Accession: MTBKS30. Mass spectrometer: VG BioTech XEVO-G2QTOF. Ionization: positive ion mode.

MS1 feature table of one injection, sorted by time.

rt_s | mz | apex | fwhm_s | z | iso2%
107 | 111.017 | 1.8e2 | 3 | - | -
107 | 241.157 | 1.5e2 | 4 | - | -
107 | 201.992 | 1.4e2 | 3 | - | -
107 | 73.028 | 1.4e2 | 4 | - | -
107 | 183.083 | 2.9e2 | 3 | - | -
107 | 247.130 | 2.6e2 | 5 | - | -
107 | 193.069 | 2.3e2 | 5 | - | -
107 | 245.982 | 1.6e2 | 2 | - | -
108 | 116.069 | 3.5e2 | 9 | - | -
108 | 613.164 | 2.9e2 | 4 | 1 | -
108 | 289.972 | 2.6e2 | 3 | - | -
108 | 170.066 | 2.1e2 | 6 | - | -
108 | 175.087 | 1.9e2 | 5 | - | -
108 | 221.097 | 2.7e2 | 4 | - | -
108 | 241.153 | 1.7e2 | 8 | - | -
108 | 189.955 | 1.6e2 | 4 | - | -
108 | 261.941 | 1.6e2 | 4 | - | -
109 | 355.071 | 2.7e2 | 3 | - | -
109 | 138.091 | 3.7e2 | 4 | - | -
109 | 184.986 | 1.9e2 | 6 | - | -
109 | 321.086 | 1.4e2 | 5 | - | -
109 | 298.567 | 1.4e2 | 3 | - | -
110 | 613.157 | 2.9e2 | 3 | 1 | -
110 | 166.069 | 2.0e2 | 8 | - | -
110 | 176.091 | 1.9e2 | 3 | - | -
110 | 275.567 | 1.7e2 | 5 | - | -
110 | 147.930 | 1.4e2 | 6 | - | -
111 | 346.064 | 2.0e2 | 5 | - | -
111 | 171.992 | 2.0e2 | 3 | - | -
111 | 96.963 | 1.6e2 | 5 | - | -
111 | 141.959 | 4.4e2 | 13 | - | -
111 | 176.038 | 1.8e2 | 7 | - | -
112 | 139.005 | 1.9e2 | 6 | - | -
112 | 176.034 | 1.7e2 | 6 | - | -
112 | 143.038 | 1.3e2 | 5 | - | -
113 | 98.059 | 2.6e2 | 7 | - | -
113 | 278.124 | 2.5e2 | 6 | - | -
113 | 111.020 | 2.3e2 | 6 | - | -
113 | 157.016 | 2.1e2 | 4 | - | -
113 | 114.969 | 1.4e2 | 9 | - | -
114 | 158.002 | 4.1e2 | 6 | - | -
114 | 139.001 | 2.4e2 | 5 | - | -
114 | 405.098 | 2.0e2 | 6 | - | -
114 | 182.986 | 3.0e2 | 3 | - | -
114 | 260.113 | 2.6e2 | 5 | - | -
114 | 316.082 | 1.3e2 | 3 | - | -
115 | 307.584 | 3.0e2 | 3 | - | -
115 | 198.149 | 3.0e2 | 4 | - | -
115 | 137.047 | 2.4e2 | 4 | - | -
115 | 184.982 | 2.0e2 | 4 | - | -
115 | 110.020 | 1.4e2 | 6 | - | -
116 | 186.954 | 2.3e2 | 4 | - | -
116 | 140.106 | 2.5e2 | 9 | - | -
116 | 259.072 | 1.9e2 | 5 | - | -
116 | 267.101 | 2.4e2 | 2 | - | -
116 | 299.068 | 1.2e2 | 4 | - | -
117 | 186.075 | 2.6e2 | 7 | - | -
117 | 110.017 | 1.6e2 | 2 | - | -
117 | 203.143 | 1.3e2 | 3 | - | -
117 | 217.068 | 1.5e2 | 3 | - | -
117 | 300.109 | 1.8e2 | 2 | - | -
117 | 128.946 | 1.7e2 | 2 | - | -
117 | 116.054 | 1.3e2 | 2 | - | -
118 | 188.092 | 3.7e2 | 4 | - | -
118 | 116.049 | 1.3e2 | 3 | - | -
118 | 138.054 | 3.4e2 | 4 | - | -
118 | 467.056 | 2.5e2 | 2 | - | -
118 | 204.984 | 2.3e2 | 2 | - | -
118 | 182.986 | 2.2e2 | 2 | - | -
118 | 154.991 | 1.3e2 | 3 | - | -
118 | 409.048 | 2.0e2 | 3 | - | -
119 | 130.053 | 2.0e2 | 4 | - | -
119 | 137.060 | 1.7e2 | 1 | - | -
119 | 184.061 | 1.6e2 | 1 | - | -
119 | 291.078 | 1.9e2 | 3 | - | -
119 | 348.067 | 1.3e2 | 4 | - | -
120 | 180.084 | 3.6e2 | 4 | - | -
120 | 426.026 | 3.4e2 | 5 | - | -
120 | 111.022 | 2.8e2 | 3 | - | -
120 | 157.050 | 2.7e2 | 5 | - | -
120 | 342.137 | 1.4e2 | 3 | - | -
120 | 151.034 | 1.3e2 | 7 | - | -
122 | 409.056 | 2.9e2 | 5 | - | -
122 | 413.072 | 1.6e2 | 5 | - | -
122 | 353.088 | 4.1e2 | 2 | - | -
122 | 337.091 | 3.9e2 | 6 | - | -
122 | 113.964 | 2.2e2 | 5 | - | -
122 | 181.048 | 1.3e2 | 4 | - | -
123 | 221.093 | 4.0e2 | 5 | - | -
123 | 467.050 | 3.8e2 | 4 | - | -
123 | 147.066 | 2.3e2 | 7 | - | -
123 | 182.982 | 2.2e2 | 3 | - | -
123 | 337.097 | 2.8e2 | 7 | - | -
123 | 209.088 | 2.5e2 | 5 | - | -
123 | 129.055 | 2.3e2 | 7 | - | -
123 | 111.044 | 2.3e2 | 6 | - | -
123 | 230.101 | 1.7e2 | 6 | - | -
123 | 268.102 | 1.4e2 | 2 | - | -
123 | 139.038 | 2.7e2 | 9 | - | -
123 | 163.058 | 2.0e2 | 3 | - | -
123 | 318.042 | 1.5e2 | 3 | - | -
123 | 181.049 | 1.3e2 | 2 | - | -
124 | 166.085 | 4.3e2 | 6 | - | -
124 | 153.041 | 2.4e2 | 4 | - | -
124 | 130.007 | 1.6e2 | 8 | - | -
124 | 305.067 | 1.4e2 | 3 | - | -
124 | 209.092 | 2.6e2 | 3 | - | -
124 | 97.027 | 1.6e2 | 3 | - | -
124 | 371.137 | 1.5e2 | 3 | - | -
124 | 153.054 | 1.5e2 | 4 | - | -
124 | 85.029 | 1.3e2 | 1 | - | -
124 | 145.047 | 3.4e2 | 2 | - | -
125 | 310.184 | 2.1e2 | 4 | - | -
125 | 157.010 | 1.4e2 | 2 | - | -
125 | 142.123 | 1.3e2 | 1 | - | -
125 | 147.029 | 1.3e2 | 2 | - | -
125 | 291.085 | 3.7e2 | 1 | - | -
125 | 141.955 | 3.5e2 | 2 | - | -
125 | 127.038 | 2.7e2 | 3 | - | -
125 | 233.979 | 2.3e2 | 3 | - | -
125 | 538.118 | 2.2e2 | 1 | - | -
125 | 304.086 | 1.9e2 | 4 | - | -
125 | 154.989 | 1.6e2 | 2 | - | -
125 | 292.048 | 1.3e2 | 2 | - | -
125 | 111.020 | 3.6e2 | 4 | - | -
125 | 148.059 | 3.0e2 | 2 | - | -
125 | 229.110 | 1.8e2 | 2 | - | -
125 | 539.136 | 1.4e2 | 2 | - | -
125 | 166.072 | 2.1e2 | 2 | - | -
125 | 130.047 | 1.4e2 | 1 | - | -
125 | 163.044 | 4.1e2 | 2 | - | -
125 | 180.088 | 3.0e2 | 1 | - | -
125 | 171.993 | 2.8e2 | 2 | - | -
125 | 169.978 | 2.8e2 | 3 | - | -
125 | 307.090 | 2.4e2 | 7 | - | -
125 | 148.063 | 2.2e2 | 3 | - | -
125 | 156.968 | 1.8e2 | 2 | - | -
125 | 120.080 | 1.6e2 | 3 | - | -
126 | 129.019 | 2.3e2 | 2 | - | -
126 | 159.962 | 1.6e2 | 2 | - | -
126 | 209.044 | 3.0e2 | 3 | - | -
126 | 158.008 | 1.9e2 | 2 | - | -
126 | 319.046 | 1.7e2 | 3 | - | -
126 | 298.113 | 2.1e2 | 3 | - | -
126 | 157.048 | 2.0e2 | 1 | - | -
126 | 291.082 | 1.5e2 | 2 | - | -
127 | 111.019 | 3.3e2 | 2 | - | -
127 | 286.139 | 1.9e2 | 6 | - | -
127 | 538.139 | 3.3e2 | 2 | - | -
127 | 286.144 | 1.8e2 | 3 | - | -
127 | 147.931 | 1.3e2 | 3 | - | -
128 | 180.088 | 2.6e2 | 2 | - | -
128 | 307.084 | 2.5e2 | 4 | - | -
128 | 130.009 | 2.7e2 | 8 | - | -
129 | 158.002 | 4.5e2 | 5 | - | -
129 | 127.570 | 1.9e2 | 2 | - | -
129 | 308.089 | 2.8e2 | 10 | - | -
129 | 345.149 | 2.6e2 | 3 | - | -
129 | 159.969 | 1.5e2 | 1 | - | -
130 | 163.039 | 4.4e2 | 1 | - | -
130 | 321.101 | 1.5e2 | 4 | - | -
130 | 113.061 | 1.4e2 | 3 | - | -
130 | 328.194 | 1.8e2 | 3 | - | -
130 | 111.044 | 1.5e2 | 4 | - | -
130 | 169.974 | 2.8e2 | 4 | - | -
130 | 154.989 | 2.0e2 | 2 | - | -
130 | 327.104 | 1.3e2 | 3 | - | -
130 | 152.055 | 1.3e2 | 3 | - | -
132 | 182.983 | 2.7e2 | 4 | - | -
132 | 356.108 | 2.5e2 | 3 | - | -
132 | 148.064 | 1.5e2 | 3 | - | -
132 | 89.505 | 1.4e2 | 4 | - | -
132 | 411.061 | 3.5e2 | 4 | - | -
132 | 139.036 | 2.7e2 | 4 | - | -
132 | 371.097 | 4.0e2 | 3 | - | -
132 | 147.061 | 3.5e2 | 2 | - | -
132 | 467.052 | 2.5e2 | 4 | - | -
132 | 171.988 | 1.5e2 | 4 | - | -
132 | 369.082 | 1.4e2 | 3 | - | -
132 | 143.039 | 1.3e2 | 5 | - | -
132 | 157.049 | 3.8e2 | 4 | - | -
132 | 147.066 | 3.0e2 | 4 | - | -
132 | 409.052 | 2.0e2 | 4 | - | -
132 | 426.024 | 1.8e2 | 2 | - | -
133 | 411.074 | 4.3e2 | 3 | - | -
133 | 130.971 | 2.9e2 | 3 | - | -
133 | 230.949 | 1.4e2 | 2 | - | -
133 | 111.045 | 1.4e2 | 4 | - | -
133 | 148.060 | 2.3e2 | 6 | - | -
133 | 372.102 | 1.9e2 | 4 | - | -
133 | 106.067 | 1.8e2 | 2 | - | -
133 | 199.986 | 1.6e2 | 2 | - | -
133 | 129.055 | 1.8e2 | 4 | - | -
133 | 147.028 | 1.4e2 | 1 | - | -
134 | 251.140 | 4.1e2 | 2 | - | -
134 | 186.957 | 3.2e2 | 10 | - | -
134 | 129.052 | 2.0e2 | 4 | - | -
134 | 130.049 | 1.9e2 | 1 | - | -
134 | 116.070 | 1.7e2 | 3 | - | -
134 | 154.989 | 1.6e2 | 5 | - | -
